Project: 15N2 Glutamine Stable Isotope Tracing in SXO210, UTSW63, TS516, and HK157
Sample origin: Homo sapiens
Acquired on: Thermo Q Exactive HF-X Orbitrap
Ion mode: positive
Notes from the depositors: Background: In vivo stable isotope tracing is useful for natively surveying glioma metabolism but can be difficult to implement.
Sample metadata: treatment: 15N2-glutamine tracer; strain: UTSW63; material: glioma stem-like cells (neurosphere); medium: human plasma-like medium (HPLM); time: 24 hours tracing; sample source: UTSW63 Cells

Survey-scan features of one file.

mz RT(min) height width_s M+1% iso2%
224.817 1.08 6.7e5 9 - -
376.258 1.10 6.1e6 7 15 -
393.284 1.10 1.3e6 7 26 -
650.393 1.10 8.3e5 11 58 -
512.984 1.10 6.0e5 7 - -
694.419 1.10 5.7e5 13 - -
628.380 1.10 5.6e5 17 - -
158.153 1.12 2.7e6 8 8 -
679.434 1.12 1.4e6 19 37 -
606.367 1.12 6.4e5 14 61 -
716.432 1.12 5.3e5 13 73 -
837.529 1.13 4.2e6 13 44 13
454.387 1.13 9.8e5 23 - -
584.354 1.13 5.9e5 16 61 -
672.406 1.15 7.3e5 10 70 -
272.257 1.19 6.3e5 29 - -
429.375 1.19 5.1e5 25 - -
171.148 1.21 6.8e5 78 - -
520.330 1.25 6.7e5 21 21 -
426.356 1.27 2.7e6 29 23 -
428.372 1.27 2.1e6 27 - -
172.132 1.27 1.1e6 10 - -
258.278 1.27 7.9e5 25 - -
330.335 1.27 7.8e5 26 27 -
456.403 1.27 6.7e5 19 - -
122.096 1.29 1.3e6 11 8 -
109.101 1.29 7.0e5 14 - -
130.159 1.32 2.0e6 17 9 -
400.340 1.32 1.1e6 39 28 -
432.278 1.34 8.7e5 17 24 -
135.101 1.34 6.4e5 8 - -
564.357 1.34 6.0e5 23 - -
290.268 1.36 2.8e7 23 - -
326.377 1.36 2.9e6 25 22 -
83.060 1.36 1.6e6 45 - -
130.159 1.38 1.9e6 38 9 -
476.305 1.38 8.5e5 21 27 -
368.424 1.38 6.9e5 30 - -
522.353 1.40 2.6e6 38 - -
360.361 1.40 1.4e6 34 33 -
443.231 1.40 1.2e6 42 - -
388.252 1.40 1.1e6 15 20 -
524.369 1.40 6.6e5 37 - -
291.271 1.42 3.2e6 23 6 -
344.227 1.42 1.2e6 14 15 -
398.325 1.42 6.4e5 37 23 -
288.252 1.42 6.3e5 32 20 -
283.174 1.46 9.0e5 13 16 -
230.247 1.48 2.8e6 23 12 -
300.200 1.48 1.1e6 11 - -
198.127 1.48 7.7e5 21 18 -
186.112 1.48 6.0e5 10 - -
332.330 1.50 9.2e6 39 19 2
298.346 1.50 9.0e6 40 - -
274.273 1.50 2.9e6 37 - -
331.258 1.50 2.1e6 22 15 -
523.357 1.50 5.8e5 38 - -
100.075 1.50 5.6e5 7 - -
256.174 1.53 7.7e5 9 - -
312.361 1.53 5.8e5 37 - -
371.325 1.53 5.4e5 30 - -
239.148 1.55 2.6e6 10 10 -
299.349 1.57 1.4e6 41 - -
114.091 1.59 3.8e7 7 3 -
114.091 1.63 3.7e7 8 3 -
494.322 1.63 7.6e5 38 - -
195.122 1.65 4.6e6 8 7 -
172.096 1.65 8.4e5 10 - -
496.338 1.67 1.7e6 39 - -
357.086 1.67 8.1e5 9 16 -
160.042 1.69 8.6e6 10 5 2
335.105 1.69 4.6e6 9 14 3
176.070 1.69 4.2e6 9 6 -
373.060 1.69 1.1e6 9 16 -
138.091 1.69 9.3e5 10 - -
114.037 1.69 7.3e5 10 - -
480.306 1.71 7.6e5 30 28 -
343.294 1.72 1.1e6 25 23 -
331.203 1.72 5.3e5 11 - -
112.112 1.80 6.9e5 34 - -
226.179 1.84 9.9e6 8 9 -
244.190 1.84 4.6e6 8 10 -
151.096 1.84 1.2e6 5 - -
198.184 1.84 9.4e5 9 14 -
132.101 1.84 5.1e5 9 - -
466.291 1.86 2.2e6 24 23 -
266.172 1.86 5.8e5 9 - -
168.122 1.86 5.2e5 7 - -
88.075 1.88 1.6e6 56 - -
306.305 1.88 1.6e6 21 7 -
325.272 1.88 1.3e6 25 19 -
240.231 1.88 8.5e5 25 - -
339.288 1.88 5.5e5 33 - -
304.198 1.88 4.9e5 11 22 -
270.315 1.91 7.5e6 34 15 -
284.330 1.91 1.3e6 24 17 -
212.236 1.91 9.4e5 31 - -
304.299 1.93 1.1e8 30 22 -
89.071 1.93 4.0e6 3 - -
212.164 1.93 9.6e5 6 - -
91.054 1.93 9.3e5 7 - -
131.081 1.93 6.0e5 6 - -
314.340 1.93 5.8e5 22 35 -
206.138 1.95 5.5e6 5 7 -
275.195 1.95 4.1e6 6 8 -
123.055 1.97 1.5e8 3 5 -
124.058 1.97 9.4e6 5 1 -
304.307 1.97 1.5e6 13 15 -
304.309 1.97 1.0e6 29 23 -
91.054 1.97 8.9e5 14 - -
80.049 1.97 7.7e5 6 - -
298.095 1.99 8.7e5 8 14 -
123.055 2.01 1.2e8 7 6 -
75.055 2.11 3.5e6 8 - -
123.055 2.22 3.0e7 8 - -
75.055 2.26 4.1e6 9 1 -
83.060 2.32 1.4e6 21 - -
123.055 2.34 1.3e7 6 - -
171.148 2.40 5.4e5 7 - -
89.071 2.44 1.4e6 10 - -
393.172 2.53 4.4e6 80 14 2
75.055 2.53 3.4e6 16 - -
83.060 2.57 1.6e6 6 - -
207.017 2.61 6.3e5 140 - -
171.148 2.61 6.3e5 15 - -
170.081 2.82 2.9e6 16 - -
171.148 2.82 6.6e5 8 - -
141.113 2.88 2.1e6 51 - -
83.060 2.92 1.8e6 16 - -
75.055 2.92 1.6e6 6 - -
89.071 2.94 1.5e6 30 - -
83.060 3.00 1.8e6 13 - -
75.055 3.02 2.5e6 7 - -
130.159 3.04 1.7e6 6 - -
141.113 3.08 2.0e6 5 - -
88.112 3.10 5.4e5 33 - -
171.148 3.13 6.9e5 27 - -
212.095 3.19 4.3e6 210 - -
75.055 3.21 3.0e6 13 - -
141.113 3.21 2.1e6 8 - -
88.076 3.21 1.8e6 43 - -
83.060 3.25 1.9e6 8 - -
75.055 3.29 2.7e6 5 - -
75.055 3.35 2.9e6 6 - -
134.081 3.41 1.2e6 21 - -
75.055 3.43 2.8e6 8 - -
112.112 3.43 7.3e5 105 - -
75.055 3.48 3.1e6 12 - -
75.055 3.56 3.2e6 7 - -
171.148 3.56 5.6e5 18 - -
83.060 3.58 2.0e6 19 - -
141.113 3.60 2.6e6 7 - -
75.055 3.64 3.4e6 7 - -
83.060 3.64 2.1e6 6 - -
171.149 3.72 6.1e5 8 - -
141.113 3.74 2.9e6 16 3 -
89.071 3.74 1.9e6 48 2 -
88.076 3.74 1.6e6 13 - -
83.060 3.76 2.0e6 8 - -
75.055 3.80 3.1e6 7 - -
118.122 3.80 2.3e6 8 - -
89.071 3.82 1.9e6 9 2 -
171.149 3.82 5.5e5 13 - -
89.071 3.89 1.8e6 9 - -
118.122 3.99 5.2e6 11 - -
75.055 4.03 2.5e6 7 - -
89.071 4.03 1.8e6 14 - -
171.149 4.03 6.1e5 40 - -
86.096 4.05 1.0e6 13 - -
75.055 4.07 2.7e6 11 - -
75.055 4.11 2.6e6 8 - -
118.123 4.15 7.2e6 5 4 -
86.096 4.17 1.4e6 9 4 -
118.122 4.19 8.0e6 7 4 -
75.055 4.25 2.5e6 5 - -
88.076 4.27 1.0e6 36 - -
101.071 4.30 9.8e5 5 2 -
75.055 4.34 2.3e6 15 - -
230.247 4.34 1.7e6 36 9 -
130.159 4.36 1.8e6 7 - -
130.159 4.44 1.9e6 9 - -
136.061 4.44 6.8e5 14 - -
170.128 4.44 5.8e5 27 - -
268.103 4.46 1.7e6 13 6 1
134.117 4.48 3.2e6 12 3 -
118.086 4.50 1.7e6 7 - -
114.066 4.52 2.1e6 4 - -
210.109 4.54 1.6e6 9 7 -
170.117 4.54 1.0e6 9 6 -
114.091 4.54 5.8e5 6 - -
232.154 4.56 1.9e6 12 8 -
102.127 4.56 8.6e5 15 - -
148.042 4.58 6.1e6 11 2 2
115.069 4.58 4.9e5 4 - -
114.066 4.60 3.2e7 5 0 -
114.066 4.64 5.5e7 9 0 -
83.060 4.64 1.3e6 25 - -
115.069 4.66 2.1e6 8 1 -
227.124 4.66 1.5e6 8 6 -
136.048 4.66 1.4e6 9 4 -
114.066 4.68 5.5e7 6 0 -
152.022 4.68 1.2e6 9 4 5
222.115 4.77 2.1e7 10 7 2
260.071 4.77 3.5e6 9 6 5
244.097 4.77 3.0e6 9 5 -
102.128 4.77 1.8e6 13 - -
140.037 4.77 5.6e5 7 - -
282.052 4.79 4.9e5 10 8 6
171.112 4.81 5.0e5 27 - -
130.159 4.83 5.4e6 6 - -
141.113 4.85 1.2e6 39 - -
102.128 4.91 2.0e6 8 - -
250.050 4.91 6.8e5 76 - -
130.159 4.93 1.6e7 9 7 -
171.149 4.95 6.7e5 16 - -
146.027 4.99 1.8e6 7 2 2
137.046 4.99 1.4e6 8 3 -
189.073 5.01 7.2e5 11 5 -
83.060 5.05 1.2e6 6 - -
130.159 5.07 2.1e7 14 8 -
102.128 5.07 2.0e6 11 4 -
234.076 5.12 6.6e5 104 - -
241.154 5.12 6.1e5 9 10 -
118.086 5.14 2.4e6 11 - -
102.128 5.16 2.3e6 9 - -
130.159 5.18 1.4e7 7 - -
171.149 5.20 7.1e5 8 - -
198.159 5.30 6.0e5 23 - -
112.050 5.32 7.4e5 6 - -
75.055 5.32 7.0e5 11 - -
118.122 5.34 1.0e6 21 4 -
171.148 5.34 6.9e5 131 - -
104.992 5.36 4.9e5 20 - -
102.128 5.38 2.2e6 20 - -
170.129 5.44 4.0e6 18 - -
160.901 5.46 1.2e6 44 - -
157.133 5.48 8.7e5 11 8 -
103.054 5.52 8.6e5 5 6 -
88.112 5.53 2.8e6 9 3 -
120.081 5.55 1.0e7 6 4 -
118.086 5.55 5.4e6 5 - -
210.049 5.55 6.5e5 9 10 -
166.086 5.57 1.6e7 9 6 -
89.071 5.57 8.9e5 42 - -
120.081 5.61 9.9e6 8 - -
176.139 5.63 9.7e5 5 - -
86.096 5.65 5.5e6 5 - -
118.086 5.67 1.1e8 7 5 -
85.028 5.67 1.6e6 9 4 -
83.060 5.67 1.3e6 15 - -
204.123 5.69 6.8e7 9 9 -
132.102 5.69 2.2e7 8 4 -
133.098 5.69 5.6e5 8 - -
118.086 5.71 1.1e8 5 0 -
156.042 5.71 8.9e6 6 3 4
140.068 5.71 2.5e6 7 4 -
176.139 5.71 1.8e6 7 7 -
220.117 5.75 6.0e6 7 6 -
264.081 5.75 5.4e5 7 - -
170.128 5.77 1.0e7 28 4 -
242.099 5.77 2.1e6 7 7 -
74.096 5.77 1.5e6 7 - -
74.096 5.81 2.6e6 6 3 -
111.091 5.83 1.0e6 28 - -
144.927 5.84 2.1e6 46 - -
128.953 5.84 1.5e6 42 - -
104.992 5.86 1.2e6 33 - -
132.102 5.90 6.0e6 7 4 -
86.096 5.90 3.0e6 5 - -
107.966 5.92 1.0e6 5 - -
88.075 5.92 6.4e5 51 - -
139.914 5.92 5.6e5 5 - -
86.096 5.94 3.6e6 5 - -
248.148 5.94 5.8e5 8 9 -
123.940 5.98 8.4e5 11 - -
139.914 6.00 7.3e5 7 - -
181.028 6.14 1.7e6 28 - -
188.070 6.16 4.6e6 9 7 -
205.097 6.16 3.5e6 9 7 -
114.055 6.18 6.5e5 8 4 -
150.058 6.22 2.0e6 8 3 2
118.086 6.23 2.5e6 9 - -
74.096 6.25 6.3e5 8 - -
128.953 6.31 1.6e6 6 - -
129.102 6.31 7.5e5 8 4 -
160.901 6.33 1.4e6 26 - -
183.061 6.33 1.3e6 42 - -
144.927 6.35 2.7e6 26 - -
128.953 6.35 1.8e6 11 - -
104.992 6.35 1.7e6 18 - -
88.075 6.41 5.8e5 6 - -
116.070 6.43 2.7e6 4 - -
181.028 6.45 2.2e6 19 - -
140.001 6.45 8.7e5 37 - -
165.051 6.47 4.6e6 13 - -
116.070 6.53 1.0e8 5 5 -
72.081 6.53 2.5e6 9 4 -
116.070 6.55 1.1e8 5 0 -
118.086 6.55 1.4e7 9 2 -
250.050 6.55 3.3e6 8 7 4
198.087 6.55 1.5e6 7 7 -
160.034 6.55 1.3e6 7 - -
71.062 6.55 7.6e5 7 - -
70.065 6.55 7.0e5 6 - -
116.070 6.58 9.6e7 5 0 -
117.067 6.58 1.4e7 5 3 -
89.071 6.62 7.7e5 28 - -
261.087 6.70 7.6e6 9 5 3
118.122 6.70 6.7e6 5 - -
277.061 6.70 6.2e6 7 5 4
299.043 6.70 2.2e6 9 7 7
102.127 6.70 2.2e6 6 5 -
283.069 6.70 2.0e6 9 6 3
499.185 6.70 5.0e5 7 14 -
239.105 6.72 3.1e7 9 6 2
297.158 6.72 2.3e6 7 8 -
170.128 6.74 1.3e6 5 - -
118.122 6.76 6.1e7 6 6 -
100.112 6.76 1.5e6 6 6 -
170.128 6.80 1.9e6 8 7 -
88.112 6.80 7.4e5 9 6 -
88.075 6.80 6.1e5 31 - -
165.051 6.82 5.9e6 16 - -
181.028 6.82 2.1e6 20 - -
140.001 6.82 1.0e6 15 - -
162.112 6.84 7.7e7 8 7 -
160.901 6.84 1.4e6 19 - -
144.927 6.86 1.9e6 20 - -
146.117 6.89 2.4e6 6 4 -
139.050 6.91 6.3e5 7 - -
182.081 6.93 5.2e6 9 5 -
136.075 6.93 9.9e5 9 5 -
165.054 6.93 7.2e5 8 8 -
176.092 7.03 3.5e6 6 3 -
122.081 7.05 2.1e6 5 - -
100.112 7.11 1.0e6 4 - -
174.032 7.11 6.1e5 12 - -
104.070 7.13 2.4e6 6 2 -
100.112 7.19 2.7e7 8 5 -
256.141 7.19 4.6e6 7 5 -
250.050 7.19 3.5e6 8 6 5
242.052 7.19 9.3e5 9 10 -
198.088 7.21 2.0e8 7 6 -
100.112 7.21 3.0e7 5 5 -
220.070 7.21 9.8e6 7 4 -
236.044 7.21 9.8e6 7 5 5
395.169 7.21 7.7e6 5 9 -
417.151 7.21 1.4e6 6 13 -
276.065 7.21 1.3e6 6 - -
258.026 7.21 9.2e5 9 - -
455.135 7.21 7.7e5 5 - -
234.076 7.21 7.0e5 10 - -
257.136 7.21 5.0e5 7 - -
439.132 7.21 4.9e5 6 - -
122.081 7.24 6.2e6 13 - -
113.107 7.24 6.2e6 6 3 -
113.107 7.30 5.7e6 9 - -
122.081 7.34 7.6e6 9 2 -
132.076 7.36 3.8e7 5 - -
132.066 7.40 2.9e6 5 - -
336.086 7.42 5.1e5 7 - -
296.065 7.46 1.1e7 8 7 6
104.107 7.46 2.8e6 8 - -
221.017 7.46 7.0e5 8 - -
132.076 7.48 8.1e8 3 0 -
258.109 7.48 9.2e7 8 6 1
133.080 7.48 4.0e7 8 - -
280.091 7.48 1.2e7 9 7 -
515.211 7.48 1.9e6 7 - -
537.193 7.48 1.8e6 7 - -
224.819 7.48 1.0e6 11 - -
389.178 7.49 1.7e6 7 - -
263.145 7.51 2.1e7 7 6 -
114.066 7.51 3.0e6 10 - -
433.142 7.51 1.1e6 8 - -
176.040 7.51 1.1e6 9 - -
285.127 7.51 9.5e5 8 - -
184.073 7.51 5.6e5 7 - -
307.109 7.51 5.5e5 8 - -
154.058 7.53 5.2e6 9 - -
192.014 7.53 1.0e6 7 - -
224.822 7.53 8.6e5 7 - -
131.679 7.53 6.6e5 11 - -
132.077 7.55 1.0e9 9 4 -
90.055 7.55 1.7e7 7 - -
133.073 7.55 5.1e6 7 - -
136.048 7.55 2.5e6 8 - -
190.129 7.55 8.5e5 10 - -
122.081 7.57 1.8e7 3 - -
170.032 7.57 5.6e6 13 - -
191.124 7.59 9.5e5 8 - -
91.052 7.61 1.2e6 8 - -
131.060 7.61 5.4e5 8 - -
122.081 7.63 6.5e7 5 - -
90.055 7.65 2.4e7 6 2 -
83.060 7.65 1.5e6 9 - -
178.058 7.65 1.3e6 5 - -
122.081 7.67 1.8e8 7 0 -
156.076 7.67 8.0e7 6 5 -
110.071 7.67 1.9e7 6 2 -
